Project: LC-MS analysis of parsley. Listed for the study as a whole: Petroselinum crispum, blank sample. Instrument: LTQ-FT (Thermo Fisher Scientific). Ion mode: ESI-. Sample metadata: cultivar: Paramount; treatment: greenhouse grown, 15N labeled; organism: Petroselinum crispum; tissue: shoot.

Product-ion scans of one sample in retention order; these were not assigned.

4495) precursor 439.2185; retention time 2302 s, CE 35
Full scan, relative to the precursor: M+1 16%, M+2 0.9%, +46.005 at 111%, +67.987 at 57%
161.042, 8
307.194, 100

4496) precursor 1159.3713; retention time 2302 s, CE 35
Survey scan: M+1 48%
347.003, 22
433.116, 65
995.433, 72
1073.265, 22
1097.488, 61
1115.458, 48
1141.458, 100

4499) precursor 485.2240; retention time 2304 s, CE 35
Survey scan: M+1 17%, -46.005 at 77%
439.256, 100

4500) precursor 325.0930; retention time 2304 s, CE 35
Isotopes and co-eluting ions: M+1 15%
97.049, 2
98.919, 3
101.037, 14
112.913, 13
118.986, 54
125.099, 2
143.013, 4
158.989, 11
160.941, 100
163.036, 18
265.075, 2

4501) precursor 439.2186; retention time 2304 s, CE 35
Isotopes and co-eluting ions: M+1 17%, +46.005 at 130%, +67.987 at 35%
161.013, 7
232.999, 2
307.182, 100

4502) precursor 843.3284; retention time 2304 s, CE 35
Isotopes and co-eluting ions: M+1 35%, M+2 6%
325.140, 100
487.044, 3
516.066, 3
517.228, 34
623.453, 2
667.455, 3
681.410, 4
825.263, 5

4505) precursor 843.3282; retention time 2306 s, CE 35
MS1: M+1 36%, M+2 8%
325.171, 100
379.273, 2
516.368, 7
517.318, 25
549.237, 3
667.061, 5
681.250, 5
799.301, 2

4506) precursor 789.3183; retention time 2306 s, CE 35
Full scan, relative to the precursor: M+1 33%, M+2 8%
287.180, 4
302.920, 7
325.178, 18
367.211, 3
417.055, 7
447.147, 5
463.290, 80
473.216, 3
479.376, 9
481.022, 3
485.304, 2
517.511, 4
536.990, 2
563.188, 8
599.037, 4
608.338, 14
609.474, 20
619.139, 2
622.051, 3
625.326, 52
626.271, 8
627.259, 100
645.224, 7
667.365, 5
683.013, 6
687.082, 5
693.232, 3
701.444, 5
711.563, 6
729.269, 6
741.445, 10
745.141, 15
749.141, 5
759.036, 4
769.457, 3
771.370, 21

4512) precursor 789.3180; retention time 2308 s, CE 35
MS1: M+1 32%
261.005, 4
324.225, 3
325.175, 30
326.253, 3
346.908, 4
424.447, 4
447.090, 6
459.146, 12
463.312, 100
469.109, 7
479.119, 3
491.437, 8
517.313, 3
523.360, 4
541.156, 3
563.445, 4
564.228, 3
605.016, 3
608.742, 8
609.559, 11
610.822, 4
612.495, 6
613.425, 5
625.349, 80
627.341, 80
628.291, 7
645.149, 4
669.190, 10
690.324, 5
716.969, 4
727.300, 6
729.428, 7
745.211, 14
759.456, 12
770.418, 3
771.343, 28

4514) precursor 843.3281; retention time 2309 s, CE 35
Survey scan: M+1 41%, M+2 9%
325.138, 45
341.169, 6
341.962, 8
377.935, 5
379.064, 28
392.240, 6
424.419, 23
432.340, 8
488.666, 9
514.101, 19
517.336, 23
518.069, 64
549.275, 5
550.508, 14
615.419, 10
621.457, 11
640.360, 5
654.053, 5
664.591, 15
667.882, 5
668.528, 46
682.065, 100
712.122, 14
713.027, 16
728.510, 12
748.387, 6
753.023, 5
758.379, 10
770.264, 11
780.269, 6
782.493, 28
784.076, 23
794.297, 9
800.253, 16
812.268, 10
826.464, 10

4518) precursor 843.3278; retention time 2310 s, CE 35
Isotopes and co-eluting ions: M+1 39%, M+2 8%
284.273, 19
308.156, 9
315.275, 18
324.175, 23
324.965, 84
326.181, 29
356.001, 15
379.144, 24
380.163, 18
459.381, 9
479.734, 9
491.992, 5
514.130, 9
516.429, 28
517.294, 52
518.325, 83
549.154, 29
550.194, 73
574.014, 5
637.721, 6
641.227, 6
668.396, 100
678.328, 9
680.192, 6
681.491, 14
682.391, 7
722.321, 15
750.664, 9
754.050, 13
764.527, 8
781.325, 10
782.210, 8
800.037, 41
812.313, 22
825.752, 64
826.419, 28

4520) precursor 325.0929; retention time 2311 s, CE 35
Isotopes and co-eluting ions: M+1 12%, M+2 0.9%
99.007, 2
100.945, 17
101.967, 4
112.910, 18
113.988, 5
118.962, 32
120.111, 35
124.919, 2
143.098, 3
158.894, 13
160.126, 7
160.980, 100
162.014, 68
163.080, 13
308.115, 2

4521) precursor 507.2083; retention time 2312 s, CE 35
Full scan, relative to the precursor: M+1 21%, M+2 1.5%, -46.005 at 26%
156.963, 2
174.958, 2
331.229, 3
447.245, 9
461.186, 100
489.408, 10

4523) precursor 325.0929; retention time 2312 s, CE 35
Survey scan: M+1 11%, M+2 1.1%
94.895, 3
101.007, 16
101.931, 10
113.059, 17
114.059, 7
119.066, 47
120.099, 36
124.929, 3
128.991, 2
143.010, 5
159.119, 12
160.045, 8
160.958, 100
162.041, 68
163.171, 8
164.004, 14
195.025, 2

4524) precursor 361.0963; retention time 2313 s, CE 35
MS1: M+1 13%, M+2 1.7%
171.204, 2
219.080, 2
237.197, 25
281.233, 100
317.215, 12
343.101, 3

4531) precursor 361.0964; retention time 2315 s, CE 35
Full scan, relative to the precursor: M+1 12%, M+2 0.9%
171.110, 2
237.116, 24
281.105, 100
317.196, 12
343.243, 2

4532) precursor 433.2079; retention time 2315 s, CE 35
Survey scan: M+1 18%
126.865, 41
142.914, 29
181.045, 17
225.187, 26
229.275, 19
257.143, 72
262.880, 26
284.988, 15
335.127, 72
343.327, 67
346.931, 30
367.216, 19
373.993, 39
403.304, 19
415.257, 100

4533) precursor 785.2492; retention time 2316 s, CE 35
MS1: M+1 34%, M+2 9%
240.886, 9
270.001, 3
283.264, 8
284.224, 20
285.203, 13
299.225, 12
308.995, 2
325.102, 8
327.073, 8
351.074, 2
433.215, 4
437.375, 8
459.310, 78
520.127, 6
527.649, 3
555.538, 4
597.158, 2
605.330, 4
609.150, 100
621.535, 6
623.134, 15
637.347, 15
651.985, 3
659.435, 4
663.125, 4
675.258, 9
695.227, 25
699.377, 15
707.539, 3
723.503, 2
725.316, 4
741.246, 31
749.372, 3
757.502, 5
766.738, 8
767.464, 12

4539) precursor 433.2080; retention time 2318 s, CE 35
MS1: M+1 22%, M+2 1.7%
126.017, 15
270.765, 35
295.362, 53
387.355, 21
389.218, 100
415.457, 58

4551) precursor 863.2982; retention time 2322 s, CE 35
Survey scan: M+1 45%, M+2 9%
325.135, 21
326.679, 24
361.198, 27
418.954, 7
457.502, 8
505.445, 11
506.940, 8
515.319, 11
527.203, 10
533.161, 8
536.892, 35
559.011, 17
579.072, 12
621.277, 13
657.331, 8
682.564, 24
683.255, 18
687.397, 51
701.518, 9
733.508, 6
745.293, 12
753.614, 8
770.561, 9
771.186, 20
773.066, 26
800.889, 25
802.950, 8
813.366, 10
815.337, 15
818.730, 18
819.544, 61
827.298, 9
831.175, 7
833.336, 11
844.070, 10
845.259, 100

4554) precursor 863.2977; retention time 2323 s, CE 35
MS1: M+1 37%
325.343, 14
336.791, 13
389.381, 58
399.087, 10
417.211, 12
441.162, 16
469.169, 10
489.436, 14
501.353, 39
507.389, 16
519.510, 18
521.339, 21
537.292, 26
543.068, 19
566.347, 62
608.990, 18
633.613, 39
671.642, 26
687.244, 56
691.186, 11
701.037, 92
704.920, 28
716.134, 18
717.674, 19
721.093, 12
725.044, 27
741.409, 29
750.121, 18
773.627, 69
795.280, 12
803.376, 19
819.422, 45
827.292, 23
831.280, 16
833.461, 59
845.316, 100

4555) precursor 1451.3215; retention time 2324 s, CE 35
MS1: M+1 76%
1451.566, 100

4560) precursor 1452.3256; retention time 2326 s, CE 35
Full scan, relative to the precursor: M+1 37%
519.231, 100
561.209, 62
724.802, 45
1192.969, 9
1271.401, 12
1407.315, 12

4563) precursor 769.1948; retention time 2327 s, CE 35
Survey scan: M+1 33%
224.993, 3
241.096, 2
267.133, 4
268.294, 21
269.040, 33
283.065, 17
311.191, 11
323.068, 4
341.116, 2
383.178, 2
485.241, 6
575.204, 10
593.150, 100

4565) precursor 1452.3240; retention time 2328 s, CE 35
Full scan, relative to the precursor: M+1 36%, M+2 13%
519.149, 100
561.221, 12
681.402, 60
724.592, 89
725.322, 44
1411.302, 31

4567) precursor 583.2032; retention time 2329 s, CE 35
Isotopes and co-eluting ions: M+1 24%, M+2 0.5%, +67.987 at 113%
337.307, 5
364.887, 2
380.104, 100
381.152, 3
423.123, 9
525.267, 2
538.053, 3

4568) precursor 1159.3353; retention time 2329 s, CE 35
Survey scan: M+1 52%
727.522, 81
952.101, 100

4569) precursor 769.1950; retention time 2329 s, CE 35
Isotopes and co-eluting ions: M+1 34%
224.074, 3
268.171, 11
269.076, 44
283.125, 10
311.144, 10
323.064, 4
341.165, 4
383.114, 4
397.318, 4
485.135, 6
575.200, 13
593.238, 100
607.271, 3
701.267, 3
750.623, 2

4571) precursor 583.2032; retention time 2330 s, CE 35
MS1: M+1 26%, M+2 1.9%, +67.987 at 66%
179.111, 3
195.042, 12
327.187, 5
374.998, 100
459.113, 2
536.000, 9
536.746, 91

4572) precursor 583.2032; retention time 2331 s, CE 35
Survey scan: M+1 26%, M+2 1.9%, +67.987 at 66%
374.998, 4
380.126, 100
381.125, 5
393.050, 3
403.210, 3
423.193, 5
451.946, 2
461.979, 2
510.330, 2
525.148, 6
537.027, 4
537.817, 3
540.190, 5

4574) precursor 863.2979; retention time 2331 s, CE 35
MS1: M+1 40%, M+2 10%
349.245, 27
429.299, 13
463.433, 17
503.473, 30
517.272, 13
686.779, 13
688.315, 43
691.729, 38
702.087, 14
717.357, 16
761.810, 46
774.228, 94
819.260, 100
820.435, 25
831.816, 54

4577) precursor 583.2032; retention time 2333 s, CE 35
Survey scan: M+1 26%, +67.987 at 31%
179.135, 3
195.074, 11
327.308, 5
375.015, 100
536.135, 15
536.942, 81

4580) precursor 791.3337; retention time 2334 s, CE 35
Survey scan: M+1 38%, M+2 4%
325.059, 53
358.931, 14
383.368, 13
406.761, 13
407.428, 13
427.281, 20
429.260, 26
431.104, 12
451.466, 23
464.810, 33
497.002, 20
499.395, 21
566.788, 20
575.164, 28
593.237, 97
594.904, 15
596.307, 19
605.994, 28
611.193, 20
613.143, 13
615.665, 21
626.177, 32
645.375, 47
659.719, 11
669.212, 21
679.279, 13
681.207, 12
685.565, 11
701.190, 24
702.220, 13
729.095, 49
737.871, 15
747.499, 38
749.052, 25
772.327, 13
773.341, 100

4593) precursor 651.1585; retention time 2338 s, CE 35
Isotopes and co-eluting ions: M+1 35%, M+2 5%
285.154, 8
327.148, 3
447.177, 90
489.135, 100
531.136, 12
591.115, 5

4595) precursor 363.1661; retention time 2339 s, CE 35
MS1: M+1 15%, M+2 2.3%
112.928, 3
155.071, 2
160.954, 2
183.049, 51
199.131, 3
201.082, 48
243.167, 2
317.225, 15
345.266, 100

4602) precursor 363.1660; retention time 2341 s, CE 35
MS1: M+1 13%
109.034, 3
113.080, 5
118.959, 4
139.071, 2
143.045, 4
155.083, 2
161.027, 3
178.979, 2
183.059, 100
199.167, 3
200.236, 2
201.236, 48
243.226, 2
317.312, 9
319.132, 4
345.184, 90

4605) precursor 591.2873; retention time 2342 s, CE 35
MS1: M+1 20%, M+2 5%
269.056, 14
297.180, 12
352.303, 10
371.214, 8
387.209, 42
392.863, 12
415.476, 30
423.362, 41
424.241, 9
428.862, 64
429.486, 58
430.128, 10
459.177, 62
471.346, 43
485.203, 18
491.075, 10
497.051, 11
498.294, 8
501.307, 17
505.238, 20
507.481, 18
515.213, 8
517.000, 22
527.278, 8
529.181, 14
531.235, 32
533.515, 8
540.546, 18
541.414, 11
542.864, 13
545.265, 63
547.307, 100
555.287, 24
559.269, 12
573.177, 81
581.957, 9

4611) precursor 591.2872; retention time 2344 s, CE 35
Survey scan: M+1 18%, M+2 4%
174.831, 7
191.211, 6
298.169, 10
299.172, 25
335.344, 7
337.059, 19
349.285, 11
380.033, 5
387.175, 7
428.035, 5
429.224, 13
441.319, 9
446.213, 6
459.165, 53
460.302, 5
463.071, 6
469.273, 15
471.116, 60
485.272, 6
499.344, 10
501.289, 8
503.120, 5
505.406, 55
513.444, 10
519.485, 6
531.459, 13
537.239, 5
541.308, 36
543.254, 5
545.247, 20
547.146, 86
549.218, 14
561.198, 15
571.095, 14
573.275, 100
574.296, 11

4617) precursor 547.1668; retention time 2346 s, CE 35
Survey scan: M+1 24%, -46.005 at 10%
429.187, 74
447.235, 28
489.263, 22
503.166, 100
529.148, 61

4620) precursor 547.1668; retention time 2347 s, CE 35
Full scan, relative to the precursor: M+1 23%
429.125, 68
447.278, 29
489.171, 19
503.169, 100
529.198, 59
